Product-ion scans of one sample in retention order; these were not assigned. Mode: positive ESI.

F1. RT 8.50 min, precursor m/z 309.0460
strong (>30%): 268.061 270.059
medium (5-30%): 210.014 227.030 269.061 270.275 270.289 271.286
weak (<5%): 161.016 276.087

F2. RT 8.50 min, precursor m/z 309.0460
strong (>30%): 268.062 270.055
medium (5-30%): 162.036 211.015 213.000 229.030 269.072 270.074 270.271 270.288

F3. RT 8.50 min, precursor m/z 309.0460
strong (>30%): 268.063 270.058
medium (5-30%): 158.156 211.000 227.035 269.070 270.277
weak (<5%): 229.033 251.033 271.057

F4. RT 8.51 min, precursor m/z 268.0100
strong (>30%): 95.952 147.117 198.087 210.010 211.004 223.902 227.035 229.041 231.120 249.986

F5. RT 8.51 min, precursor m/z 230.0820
strong (>30%): 148.086 189.109
medium (5-30%): 147.089 148.145 149.029 150.067 188.000 190.120 191.104 192.119

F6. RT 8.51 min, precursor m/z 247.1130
strong (>30%): 124.087
medium (5-30%): 107.060 125.093 148.088 165.115 188.138
weak (<5%): 149.087 176.148 206.140 230.140

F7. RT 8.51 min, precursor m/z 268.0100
strong (>30%): 123.969 159.097 168.982 189.116 210.009 211.003 227.035 229.032 230.144 231.011

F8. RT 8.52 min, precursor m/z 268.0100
strong (>30%): 168.983 169.987 189.107 211.002 213.132 227.031 227.041 229.020 229.037 230.130

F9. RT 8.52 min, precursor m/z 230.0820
strong (>30%): 148.089 189.113
medium (5-30%): 107.055 149.091 149.101 172.088 190.100 215.085 216.027

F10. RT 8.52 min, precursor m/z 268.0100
strong (>30%): 189.108 210.010 227.030
medium (5-30%): 107.062 120.979 186.005 211.000 229.025 240.201 241.115

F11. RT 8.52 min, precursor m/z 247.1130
strong (>30%): 124.088
medium (5-30%): 148.089 165.112 206.134
weak (<5%): 107.060 125.081 125.093 148.080 205.094 230.127

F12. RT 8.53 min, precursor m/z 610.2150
strong (>30%): 133.083 221.085 281.052 355.070
medium (5-30%): 266.993 267.272 268.001 356.064 356.081 357.073

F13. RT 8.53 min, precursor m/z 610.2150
strong (>30%): 281.055 355.072
medium (5-30%): 221.085 222.089 266.990 267.007 341.011 356.066 357.075 400.981

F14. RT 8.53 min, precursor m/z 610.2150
strong (>30%): 221.085 281.049 355.069 356.073
medium (5-30%): 221.071 266.984 266.997 357.061 400.990 489.071

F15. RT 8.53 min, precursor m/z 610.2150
strong (>30%): 355.071
medium (5-30%): 73.049 221.085 266.999 268.994 281.052 282.056 356.072 357.071 415.041

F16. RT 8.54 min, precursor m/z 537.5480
strong (>30%): 281.299 282.279 299.306
medium (5-30%): 184.892 283.285 299.321 300.308 327.209 413.808 414.807

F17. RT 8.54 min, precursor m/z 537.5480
strong (>30%): 281.296 282.278 299.304
medium (5-30%): 253.262 283.177 283.287 284.292 394.218 413.811 537.540

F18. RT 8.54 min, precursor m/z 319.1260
strong (>30%): 149.018 261.133 277.083 279.086 301.118 319.124
medium (5-30%): 112.084 161.128 248.248 275.063

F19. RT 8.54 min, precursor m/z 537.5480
strong (>30%): 281.295 282.278 299.298 413.815
medium (5-30%): 133.087 283.273 283.293 299.313 300.300 432.803

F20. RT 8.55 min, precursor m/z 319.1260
strong (>30%): 209.002 224.107 279.082 279.098 280.098 281.051 282.147
medium (5-30%): 205.196 251.241 282.054

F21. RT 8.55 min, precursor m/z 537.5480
strong (>30%): 282.279 299.307
medium (5-30%): 89.058 133.086 281.294 281.308 282.307 283.282 327.203 413.809

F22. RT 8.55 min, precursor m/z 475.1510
strong (>30%): 475.158
medium (5-30%): 294.726 299.155 299.239 310.329 325.042 368.985 405.116 416.483 468.260

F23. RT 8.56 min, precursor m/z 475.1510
strong (>30%): 116.052 179.127 185.137 204.037 207.122 265.169 341.033 405.125 406.182 408.427

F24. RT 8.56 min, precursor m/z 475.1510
strong (>30%): 133.087 135.007 311.325
medium (5-30%): 193.068 345.150 369.010 430.122 458.312 458.377 459.283

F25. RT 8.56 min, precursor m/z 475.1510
strong (>30%): 475.155
medium (5-30%): 89.057 305.058 347.365
weak (<5%): 119.092 208.862 339.147 347.115 362.186 439.366

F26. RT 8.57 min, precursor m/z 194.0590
strong (>30%): 135.046 145.849 166.131
medium (5-30%): 51.903 77.931 96.061 98.959 135.090 136.044 149.021

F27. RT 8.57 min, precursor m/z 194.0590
strong (>30%): 121.033 135.041 149.021 150.114
medium (5-30%): 74.941 112.036 112.975 147.115 169.176 176.063

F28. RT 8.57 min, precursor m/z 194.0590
strong (>30%): 107.051 135.042 153.073 156.000 194.062
medium (5-30%): 60.043 90.038 136.043 149.017 152.958

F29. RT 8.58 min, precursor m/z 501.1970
strong (>30%): 69.071 69.938 98.125 227.127 227.976 255.949 275.712 293.142 334.728 385.159

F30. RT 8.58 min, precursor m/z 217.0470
strong (>30%): 73.024 77.035 109.969 133.929 135.931 141.009 162.124 174.134 192.118 201.155

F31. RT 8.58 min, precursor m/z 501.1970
strong (>30%): 501.192
medium (5-30%): 378.006
weak (<5%): 149.024 163.019 333.177 344.838 396.937 439.336 461.092 463.046

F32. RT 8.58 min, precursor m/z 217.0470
strong (>30%): 107.047 133.930 137.926 146.068 176.074 176.092 199.098 201.046 202.040 203.135

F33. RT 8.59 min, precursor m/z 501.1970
strong (>30%): 501.196
medium (5-30%): 175.128
weak (<5%): 107.086 175.047 175.160 181.939 184.887 228.871 363.240 429.317

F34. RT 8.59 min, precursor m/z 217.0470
strong (>30%): 133.930 141.011
medium (5-30%): 96.890 134.932 138.934 155.071 176.120 178.113 179.988 203.148

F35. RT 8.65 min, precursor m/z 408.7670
strong (>30%): 221.222 327.210 368.233
medium (5-30%): 141.963 241.100 260.834 262.854 267.303 289.313 369.243

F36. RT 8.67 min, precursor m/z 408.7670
strong (>30%): 327.212 333.765 368.238
medium (5-30%): 256.949 262.851 325.196 328.217 369.225 369.242 403.765

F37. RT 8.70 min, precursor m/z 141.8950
strong (>30%): 102.014 103.956
medium (5-30%): 60.987 100.957 103.016 120.025

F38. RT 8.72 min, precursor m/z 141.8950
strong (>30%): 102.014 103.955
medium (5-30%): 60.987
weak (<5%): 100.960 120.026 120.127

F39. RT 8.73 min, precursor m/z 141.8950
strong (>30%): 102.014 103.956
medium (5-30%): 60.988 120.024
weak (<5%): 60.980 104.044

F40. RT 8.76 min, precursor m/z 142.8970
strong (>30%): 102.013
medium (5-30%): 60.987 103.956 120.026

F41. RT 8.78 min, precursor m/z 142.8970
strong (>30%): 102.013
medium (5-30%): 60.988 103.019 103.954 120.022
weak (<5%): 62.930 100.958

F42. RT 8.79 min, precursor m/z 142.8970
strong (>30%): 102.013
medium (5-30%): 60.987 103.956
weak (<5%): 102.041 102.048 103.013 103.945 120.021 120.030

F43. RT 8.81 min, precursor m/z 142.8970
strong (>30%): 102.014
medium (5-30%): 60.987 103.958 120.024
weak (<5%): 103.021 104.023

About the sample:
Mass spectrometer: Xevo TQ MS
Run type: blank
Data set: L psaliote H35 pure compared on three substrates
